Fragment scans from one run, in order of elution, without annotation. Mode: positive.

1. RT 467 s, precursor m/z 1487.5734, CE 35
"m/z (Th)","Relative intensity"
"119.081","13"
"129.102","25"
"165.210","14"
"165.228","17"
"165.247","13"
"178.289","63"
"195.076","12"
"226.118","22"
"230.113","42"
"354.176","17"
"358.172","24"
"462.218","15"
"469.203","15"
"575.303","12"
"598.249","10"
"729.289","12"
"761.400","13"
"1427.375","11"
"1477.562","9"
"1484.070","13"
"1484.565","12"
"1487.576","100"

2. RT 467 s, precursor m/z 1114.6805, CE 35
"m/z (Th)","Relative intensity"
"120.080","20"
"129.102","15"
"148.060","21"
"178.286","100"
"178.295","14"
"230.113","17"
"334.124","13"
"358.171","15"
"462.219","33"
"575.303","24"
"761.401","27"
"762.405","14"
"874.488","29"
"1096.534","16"
"1096.668","20"
"1096.924","21"
"1112.928","36"
"1113.179","15"

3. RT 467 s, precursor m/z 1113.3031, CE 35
"m/z (Th)","Relative intensity"
"104.007","96"
"185.051","86"
"189.969","85"
"196.073","97"
"215.859","90"
"230.974","100"
"345.825","92"

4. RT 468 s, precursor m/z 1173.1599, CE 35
"m/z (Th)","Relative intensity"
"129.102","18"
"148.060","12"
"217.082","33"
"245.077","60"
"376.117","15"
"462.219","19"
"575.303","14"
"761.403","19"
"874.486","17"
"1151.865","11"
"1152.008","15"
"1152.151","15"
"1152.295","10"
"1170.440","9"
"1173.157","100"

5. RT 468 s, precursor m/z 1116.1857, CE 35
"m/z (Th)","Relative intensity"
"129.102","13"
"178.288","100"
"230.113","14"
"462.218","19"
"575.302","17"
"761.403","16"
"875.489","11"
"899.189","13"
"1093.459","25"
"1097.045","12"
"1097.175","17"
"1113.305","20"
"1113.431","14"
"1113.548","9"
"1113.672","13"
"1114.083","11"

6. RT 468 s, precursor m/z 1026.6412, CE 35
"m/z (Th)","Relative intensity"
"120.081","21"
"129.102","29"
"148.060","28"
"217.082","46"
"245.077","100"
"376.117","29"
"462.220","38"
"575.304","25"
"761.404","34"
"874.487","37"
"875.490","19"
"1007.882","16"
"1008.009","26"
"1008.258","21"
"1024.389","17"
"1026.640","78"

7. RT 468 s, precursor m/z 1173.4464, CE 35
"m/z (Th)","Relative intensity"
"129.102","27"
"148.060","20"
"178.289","40"
"217.082","47"
"245.077","100"
"376.117","27"
"462.220","35"
"575.304","19"
"761.405","23"
"874.488","25"
"1151.866","18"
"1152.009","33"
"1152.154","23"
"1152.297","25"
"1170.593","16"
"1173.449","85"

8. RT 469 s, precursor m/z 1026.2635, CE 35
"m/z (Th)","Relative intensity"
"120.080","21"
"129.102","31"
"148.060","28"
"178.289","59"
"217.082","48"
"245.077","100"
"376.118","29"
"462.220","41"
"575.304","30"
"674.372","16"
"761.405","33"
"874.488","31"
"875.490","19"
"1008.136","24"
"1008.259","21"
"1008.387","17"
"1026.265","88"

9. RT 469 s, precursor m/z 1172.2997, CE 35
"m/z (Th)","Relative intensity"
"129.102","31"
"148.060","27"
"217.081","56"
"245.076","100"
"246.079","17"
"376.117","20"
"462.219","40"
"575.303","16"
"761.403","25"
"874.487","21"
"875.486","14"
"1152.146","41"
"1152.294","24"
"1170.442","19"
"1170.730","24"

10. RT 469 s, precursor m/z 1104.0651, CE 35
"m/z (Th)","Relative intensity"
"120.080","14"
"129.102","6"
"130.049","6"
"136.075","11"
"147.076","11"
"248.124","16"
"270.144","7"
"398.203","7"
"416.214","38"
"417.217","7"
"702.341","8"
"1101.562","6"
"1101.683","7"
"1101.810","12"
"1101.935","14"
"1102.062","18"
"1102.189","12"
"1102.311","13"
"1102.438","10"
"1104.063","100"

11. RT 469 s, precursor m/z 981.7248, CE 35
"m/z (Th)","Relative intensity"
"120.080","26"
"136.075","23"
"147.076","20"
"248.124","23"
"398.203","12"
"416.214","58"
"417.217","12"
"702.341","16"
"979.500","29"
"979.613","23"
"979.721","23"
"979.835","28"
"979.944","26"
"980.058","25"
"980.167","12"
"981.724","100"

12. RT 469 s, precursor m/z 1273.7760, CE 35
"m/z (Th)","Relative intensity"
"129.102","54"
"136.075","29"
"141.593","42"
"141.608","40"
"141.624","39"
"141.640","31"
"226.118","34"
"230.113","100"
"354.176","38"
"358.172","78"
"462.219","59"
"469.204","27"
"575.302","44"
"761.402","57"
"874.484","32"
"1253.339","33"
"1253.481","46"
"1253.625","36"
"1268.339","40"
"1271.764","56"
"1272.057","29"
"1272.189","29"

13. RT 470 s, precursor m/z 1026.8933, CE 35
"m/z (Th)","Relative intensity"
"120.080","23"
"129.102","32"
"148.060","21"
"149.594","16"
"149.604","32"
"149.614","45"
"149.624","34"
"217.081","58"
"245.076","100"
"376.117","28"
"462.219","38"
"575.303","28"
"761.402","29"
"762.406","17"
"874.487","38"
"875.488","19"
"991.412","17"
"1008.011","20"
"1008.131","38"
"1026.887","37"

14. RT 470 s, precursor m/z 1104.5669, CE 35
"m/z (Th)","Relative intensity"
"120.080","11"
"129.102","7"
"130.049","8"
"136.075","12"
"147.076","13"
"178.290","22"
"248.124","18"
"416.213","43"
"417.216","10"
"702.341","13"
"1101.810","14"
"1101.937","14"
"1102.060","19"
"1102.185","17"
"1102.314","16"
"1102.436","9"
"1104.564","100"

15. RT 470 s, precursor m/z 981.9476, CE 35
"m/z (Th)","Relative intensity"
"120.080","41"
"136.075","34"
"147.076","33"
"178.292","21"
"248.124","41"
"416.213","84"
"417.217","23"
"602.770","24"
"702.340","26"
"979.610","34"
"979.721","48"
"979.836","50"
"979.945","53"
"980.058","41"
"980.280","22"
"981.945","100"

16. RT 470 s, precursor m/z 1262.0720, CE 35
"m/z (Th)","Relative intensity"
"120.080","5"
"129.102","6"
"140.197","4"
"140.213","5"
"140.229","4"
"140.244","3"
"147.076","4"
"169.097","3"
"248.124","11"
"270.145","4"
"398.203","5"
"416.214","26"
"417.217","4"
"440.214","4"
"1251.496","3"
"1255.351","4"
"1259.208","5"
"1259.356","6"
"1259.496","5"
"1259.639","5"
"1259.927","6"
"1262.076","100"

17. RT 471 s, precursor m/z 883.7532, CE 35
"m/z (Th)","Relative intensity"
"120.080","50"
"129.102","27"
"136.075","29"
"178.286","88"
"416.213","42"
"702.340","26"
"861.735","28"
"864.483","25"
"869.431","27"
"870.579","25"
"874.167","25"
"875.587","25"
"879.849","38"
"879.971","29"
"880.544","25"
"881.149","36"
"881.647","50"
"881.757","31"
"881.851","43"
"881.958","37"
"882.163","40"
"883.750","100"

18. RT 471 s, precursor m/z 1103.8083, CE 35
"m/z (Th)","Relative intensity"
"120.080","17"
"130.050","11"
"136.075","14"
"147.076","16"
"178.287","100"
"248.123","20"
"270.143","11"
"416.213","52"
"417.216","11"
"702.340","12"
"1084.362","13"
"1094.726","16"
"1099.687","19"
"1101.804","23"
"1101.937","21"
"1102.063","45"
"1102.188","11"
"1103.806","59"

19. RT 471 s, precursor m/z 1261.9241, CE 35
"m/z (Th)","Relative intensity"
"120.080","4"
"129.102","5"
"140.197","4"
"140.213","4"
"140.229","3"
"147.076","3"
"178.291","14"
"248.123","9"
"270.144","6"
"398.203","5"
"416.213","22"
"417.217","6"
"457.239","3"
"1212.919","4"
"1250.419","3"
"1255.058","4"
"1257.188","4"
"1259.073","4"
"1259.349","8"
"1259.783","4"
"1259.938","4"
"1261.928","100"

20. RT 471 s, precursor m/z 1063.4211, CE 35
"m/z (Th)","Relative intensity"
"120.080","42"
"129.102","42"
"136.075","40"
"149.608","28"
"149.619","30"
"288.155","81"
"1059.456","27"
"1060.076","24"
"1060.229","29"
"1060.786","27"
"1060.932","29"
"1061.038","29"
"1061.174","26"
"1061.414","32"
"1061.555","34"
"1061.823","31"
"1063.422","100"

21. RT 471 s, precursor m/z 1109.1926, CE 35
"m/z (Th)","Relative intensity"
"120.080","21"
"129.102","10"
"136.075","19"
"147.076","20"
"178.283","21"
"178.293","25"
"248.124","21"
"398.203","11"
"416.213","50"
"417.217","13"
"702.341","14"
"1089.586","10"
"1091.930","11"
"1097.810","12"
"1106.611","13"
"1106.804","15"
"1106.934","10"
"1107.059","12"
"1107.186","17"
"1107.435","18"
"1109.186","100"

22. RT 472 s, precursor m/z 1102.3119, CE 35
"m/z (Th)","Relative intensity"
"120.080","23"
"136.075","16"
"147.076","16"
"178.292","13"
"248.124","20"
"398.203","12"
"416.214","58"
"417.216","14"
"440.214","13"
"702.341","13"
"1099.682","13"
"1099.808","33"
"1099.936","28"
"1100.059","24"
"1100.184","24"
"1100.312","16"
"1102.311","100"

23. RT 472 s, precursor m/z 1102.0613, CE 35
"m/z (Th)","Relative intensity"
"120.080","25"
"136.075","18"
"147.076","20"
"248.123","27"
"398.203","12"
"416.214","65"
"417.216","11"
"440.214","13"
"702.341","16"
"1099.558","19"
"1099.683","18"
"1099.812","25"
"1099.935","28"
"1100.061","17"
"1100.186","19"
"1102.060","100"

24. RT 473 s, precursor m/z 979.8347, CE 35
"m/z (Th)","Relative intensity"
"120.080","32"
"136.075","26"
"147.076","25"
"178.291","24"
"248.124","24"
"398.203","14"
"416.214","66"
"440.214","14"
"702.341","22"
"977.496","14"
"977.608","22"
"977.720","32"
"977.832","40"
"977.943","41"
"978.053","30"
"978.169","18"
"979.832","100"

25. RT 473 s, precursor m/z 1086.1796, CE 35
"m/z (Th)","Relative intensity"
"120.080","25"
"129.102","14"
"136.075","23"
"169.097","15"
"270.144","12"
"288.155","64"
"440.214","11"
"574.283","12"
"1083.549","12"
"1083.685","21"
"1083.800","26"
"1083.930","30"
"1084.055","28"
"1084.178","24"
"1086.180","100"

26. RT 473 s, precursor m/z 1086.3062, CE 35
"m/z (Th)","Relative intensity"
"120.080","29"
"129.102","11"
"136.075","24"
"169.097","13"
"178.286","22"
"270.144","12"
"288.155","68"
"440.214","14"
"1071.173","16"
"1071.424","16"
"1083.557","18"
"1083.674","12"
"1083.806","36"
"1083.932","33"
"1084.059","14"
"1084.193","11"
"1086.305","100"

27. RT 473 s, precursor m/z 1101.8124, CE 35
"m/z (Th)","Relative intensity"
"120.080","30"
"129.102","18"
"136.075","25"
"147.076","28"
"178.292","42"
"248.124","39"
"416.214","96"
"417.217","19"
"440.214","20"
"702.341","29"
"1097.809","18"
"1099.558","22"
"1099.813","24"
"1099.932","30"
"1100.059","60"
"1100.185","29"
"1101.810","100"

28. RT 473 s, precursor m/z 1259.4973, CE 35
"m/z (Th)","Relative intensity"
"120.080","3"
"129.102","4"
"136.075","3"
"139.911","2"
"139.927","3"
"139.942","4"
"139.958","3"
"139.974","3"
"147.076","4"
"178.285","3"
"230.113","2"
"248.124","7"
"270.145","4"
"398.203","3"
"416.214","17"
"417.217","4"
"440.214","5"
"1253.350","2"
"1256.781","2"
"1257.206","2"
"1257.355","3"
"1259.496","100"

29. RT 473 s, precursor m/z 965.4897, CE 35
"m/z (Th)","Relative intensity"
"120.080","56"
"136.075","41"
"178.293","41"
"288.155","100"
"574.282","29"
"963.027","29"
"963.378","34"
"963.494","46"
"963.595","39"
"963.709","60"
"963.821","43"
"963.939","38"
"965.492","74"

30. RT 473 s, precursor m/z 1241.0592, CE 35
"m/z (Th)","Relative intensity"
"120.080","5"
"129.102","5"
"136.075","5"
"137.878","3"
"137.894","4"
"137.910","5"
"137.926","4"
"137.942","3"
"141.102","3"
"169.097","6"
"270.145","4"
"288.156","16"
"289.159","2"
"440.214","5"
"1169.779","2"
"1234.774","2"
"1238.338","2"
"1238.496","2"
"1238.776","3"
"1238.912","2"
"1239.066","2"
"1241.063","100"

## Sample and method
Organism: Homo sapiens
Instrument: Thermo Orbitrap Fusion Lumos Tribrid
Method: reversed-phase positive
Time: day 28 after CAR T infusion
Treatment: CD19 CAR T cell therapy
Clinical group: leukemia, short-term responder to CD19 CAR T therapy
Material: bone marrow serum
This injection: outcome: Short term responders
Title: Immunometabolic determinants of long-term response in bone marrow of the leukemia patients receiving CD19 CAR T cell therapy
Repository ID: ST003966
